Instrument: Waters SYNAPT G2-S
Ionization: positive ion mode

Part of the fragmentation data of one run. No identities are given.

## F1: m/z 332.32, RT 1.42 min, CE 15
332.32|100.0
240.26|33.5
91.05|15.0
241.27|5.5
138.95|2.5
161.01|2.2
241.07|2.0
162.98|1.9
309.70|1.7
190.98|1.4
240.78|1.4
215.77|1.4
190.96|1.2
190.98|1.2
332.34|1.1
332.50|1.1
191.98|1.1
172.97|1.0
217.82|1.0
301.31|1.0
148.98|0.9
277.24|0.9
314.16|0.9
251.00|0.8
92.06|0.8
157.97|0.8
79.05|0.8
180.11|0.8
219.01|0.8
322.79|0.8
155.99|0.7
240.18|0.7

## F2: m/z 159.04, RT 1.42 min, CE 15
159.04|100.0
108.95|97.0
117.00|97.0
113.00|71.9
87.02|48.5

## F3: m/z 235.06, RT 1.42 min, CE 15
152.11|100.0
235.05|80.3
207.02|77.3
125.65|68.2
117.11|51.5
193.00|50.0
166.94|31.8

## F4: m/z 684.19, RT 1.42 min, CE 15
341.01|100.0
221.08|44.5
342.01|39.9
429.07|38.9
266.99|37.0
355.06|32.1
207.03|29.4
400.98|21.4
324.98|20.8
430.08|19.8
684.20|18.0
147.06|17.6
73.05|16.3
684.18|14.6
431.08|13.7
356.06|12.3
281.05|11.9
343.01|11.6
401.97|8.8
222.08|8.3
282.04|8.2
433.07|7.3
342.99|7.1
267.99|6.5
475.00|6.4
209.02|6.0
355.05|5.8
149.04|5.8
356.07|5.5
248.98|5.3
571.43|5.2
445.11|5.1
260.77|4.9
342.05|4.9
208.03|4.5
285.14|4.5

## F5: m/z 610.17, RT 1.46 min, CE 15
355.06|100.0
266.99|74.9
355.07|62.8
281.05|53.9
221.08|50.5
357.06|38.9
250.96|35.0
282.05|28.8
356.06|26.9
73.05|26.0
147.06|24.7
400.97|24.3
610.17|24.0
415.03|21.7
401.97|17.0
149.04|15.2
284.68|15.1
416.03|14.4
356.05|14.2
149.04|13.4
222.08|12.7
535.79|10.9
285.00|10.0
391.13|9.8
386.80|9.6
267.99|9.4
287.00|9.0
415.02|8.8
402.65|8.7
596.16|8.7
357.10|7.9
326.96|7.4
221.23|7.2
284.04|7.2
371.12|6.8
251.97|6.1

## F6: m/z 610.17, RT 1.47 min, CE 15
355.06|100.0
266.99|82.5
281.05|54.1
221.08|46.2
356.06|40.6
400.97|20.3
222.08|17.4
281.04|15.3
357.06|15.0
401.97|13.5
147.06|12.0
250.96|10.4
267.99|10.3
326.96|9.4
221.07|8.1
282.04|7.9
358.06|7.1
264.43|7.0
610.17|6.9
415.02|6.9
131.03|6.8
416.04|6.8
73.05|6.6
283.04|6.2
324.98|6.1
223.08|5.6
282.05|5.6
253.07|5.5
112.89|5.2
381.67|5.1
420.01|4.8
150.06|4.5
326.97|4.5
355.39|4.5
350.12|4.4
268.00|4.2

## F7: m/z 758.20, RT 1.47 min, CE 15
281.04|100.0
341.01|58.8
221.08|38.0
282.05|27.1
758.20|24.9
415.03|24.0
283.04|19.0
355.07|18.9
326.96|18.0
147.06|17.8
504.10|14.3
355.06|13.8
342.01|13.3
207.03|13.3
349.57|13.2
395.34|12.9
267.00|12.5
503.09|11.5
77.16|11.0
222.08|11.0
505.10|10.2
324.98|9.9
327.96|9.5
166.81|9.2
430.08|9.2
223.08|8.4
429.08|7.7
417.03|7.4
265.01|6.3
52.39|6.3
59.80|6.2
328.96|6.2
372.75|6.1
342.02|5.8
96.97|5.7
166.84|5.7

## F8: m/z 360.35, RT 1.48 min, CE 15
360.35|100.0
91.05|39.5
268.29|30.2
268.30|25.8
360.36|23.0
134.09|19.0
269.30|17.9
354.94|16.0
259.37|12.5
294.51|9.1
269.31|8.5
178.75|8.3
253.03|8.0
119.08|8.0
292.33|7.7
168.20|7.5
163.07|7.2
311.55|7.2
220.13|6.9
141.08|6.4
268.26|5.9
231.96|5.6
70.45|5.3
258.22|5.3
152.37|5.1
212.25|5.1
254.29|4.8
194.01|4.5
237.16|4.5
276.11|4.5
194.09|4.5
100.48|4.3
98.66|4.0
249.63|4.0
297.24|3.7

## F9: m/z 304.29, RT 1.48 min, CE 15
304.29|100.0
212.23|49.9
248.95|23.8
91.05|23.4
235.70|22.6
299.97|22.2
92.06|19.8
302.22|17.7
192.27|15.3
212.24|14.8
285.14|14.1
80.27|12.9
54.88|9.7
166.13|9.7
105.53|9.3
228.63|8.9
232.60|8.5
212.22|8.3
186.05|8.1
144.29|7.7
235.05|7.7
222.46|6.9
276.03|6.9
254.96|6.0
301.14|6.0
71.63|5.6

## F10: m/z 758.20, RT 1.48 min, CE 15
281.04|100.0
341.01|38.1
282.04|37.1
221.08|27.9
503.09|20.2
147.06|20.0
429.08|16.0
207.03|14.2
355.06|10.3
342.01|10.2
326.96|10.0
758.21|9.9
415.03|9.8
266.99|8.5
758.20|8.5
416.03|8.2
222.08|7.1
356.06|6.9
343.01|6.6
327.96|6.4
283.04|6.3
281.49|5.8
505.10|5.3
504.09|4.9
257.43|4.3
486.93|4.3
431.08|3.9
73.05|3.8
283.05|3.7
281.07|3.6
415.02|3.6
267.99|3.4
332.64|3.4
417.02|3.1
417.03|3.0
491.05|3.0

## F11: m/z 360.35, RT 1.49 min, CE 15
360.36|100.0
268.30|31.9
91.05|27.5
135.01|8.0
65.04|7.8
288.98|5.7
247.38|4.1
295.01|4.1
92.06|3.8
151.45|3.8
277.35|3.0
226.75|2.6
249.84|2.3
76.77|2.2
135.09|2.0
268.71|2.0
268.86|2.0
249.89|1.9

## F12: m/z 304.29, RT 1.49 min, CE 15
304.29|100.0
277.35|23.0
213.23|21.7
270.28|19.6
212.24|18.3
212.23|13.5
89.10|11.5
194.10|10.8
78.98|10.2
92.06|9.8
91.05|9.1
159.04|8.5
232.88|8.5
126.07|6.4
121.99|6.1
230.24|5.8
213.12|5.7
221.13|5.1
